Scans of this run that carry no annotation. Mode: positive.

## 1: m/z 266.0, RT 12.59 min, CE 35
mz: [249.1]
intensity: [100]

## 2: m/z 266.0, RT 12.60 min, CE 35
mz: [249.1]
intensity: [100]

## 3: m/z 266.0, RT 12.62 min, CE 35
mz: [249.1]
intensity: [100]

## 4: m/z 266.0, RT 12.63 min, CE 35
mz: [249.1]
intensity: [100]

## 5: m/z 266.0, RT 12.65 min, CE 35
mz: [249.0]
intensity: [100]

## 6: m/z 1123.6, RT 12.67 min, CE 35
mz: [863.5,994.6,995.6,1037.6,1065.6,1066.6,1067.6,1105.7,1106.7,1107.8]
intensity: [3,7,5,4,100,61,19,25,17,5]

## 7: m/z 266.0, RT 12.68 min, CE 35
mz: [249.1]
intensity: [100]

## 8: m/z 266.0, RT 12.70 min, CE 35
mz: [249.0]
intensity: [100]

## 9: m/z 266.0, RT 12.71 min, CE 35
mz: [249.1]
intensity: [100]

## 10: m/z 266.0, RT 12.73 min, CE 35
mz: [249.1]
intensity: [100]

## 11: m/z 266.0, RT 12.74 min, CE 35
mz: [249.1]
intensity: [100]

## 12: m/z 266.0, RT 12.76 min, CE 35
mz: [249.1]
intensity: [100]

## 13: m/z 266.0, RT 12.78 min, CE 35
mz: [249.1]
intensity: [100]

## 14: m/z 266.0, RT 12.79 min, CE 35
mz: [249.1]
intensity: [100]

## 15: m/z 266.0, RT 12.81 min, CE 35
mz: [249.1]
intensity: [100]

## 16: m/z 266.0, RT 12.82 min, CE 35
mz: [249.0]
intensity: [100]

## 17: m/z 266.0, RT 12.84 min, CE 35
mz: [249.1]
intensity: [100]

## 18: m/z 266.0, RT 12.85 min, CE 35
mz: [249.0]
intensity: [100]

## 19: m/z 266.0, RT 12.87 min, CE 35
mz: [249.1]
intensity: [100]

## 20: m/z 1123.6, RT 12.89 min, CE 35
mz: [994.6,995.6,1037.6,1065.6,1066.6,1067.6,1095.7,1105.7,1106.6,1107.8]
intensity: [8,4,3,100,61,19,5,22,16,6]

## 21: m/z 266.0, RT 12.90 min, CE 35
mz: [249.0]
intensity: [100]

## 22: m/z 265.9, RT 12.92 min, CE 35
mz: [249.1]
intensity: [100]

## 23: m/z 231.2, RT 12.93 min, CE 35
mz: [128.1,156.1,185.1,186.1,203.1,204.1]
intensity: [3,22,100,12,76,9]

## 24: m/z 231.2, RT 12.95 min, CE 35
mz: [156.1,185.1,186.1,203.1,204.2]
intensity: [20,100,9,68,7]

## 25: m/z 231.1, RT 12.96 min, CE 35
mz: [156.1,185.1,186.2,203.1,204.1]
intensity: [22,100,12,73,8]

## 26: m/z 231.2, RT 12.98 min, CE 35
mz: [128.2,156.1,185.1,186.2,203.0,204.1]
intensity: [3,20,100,9,69,7]

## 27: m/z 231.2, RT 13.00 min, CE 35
mz: [128.2,156.1,185.1,186.2,203.1,204.1]
intensity: [3,19,100,11,71,8]

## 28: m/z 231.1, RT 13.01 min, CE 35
mz: [156.0,185.1,186.1,203.1,204.2]
intensity: [21,100,10,74,6]

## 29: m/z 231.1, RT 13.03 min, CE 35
mz: [156.1,185.1,186.2,203.1,204.2]
intensity: [24,100,11,76,7]

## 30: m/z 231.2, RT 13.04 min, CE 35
mz: [156.1,185.1,186.2,203.1,204.2]
intensity: [20,100,10,64,7]

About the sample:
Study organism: Lotus japonicus
Acquired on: LTQ-FT (Thermo Fisher Scientific)
Sample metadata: tissue: stem; ecotype: B-129; organism: Lotus japonicus
Project: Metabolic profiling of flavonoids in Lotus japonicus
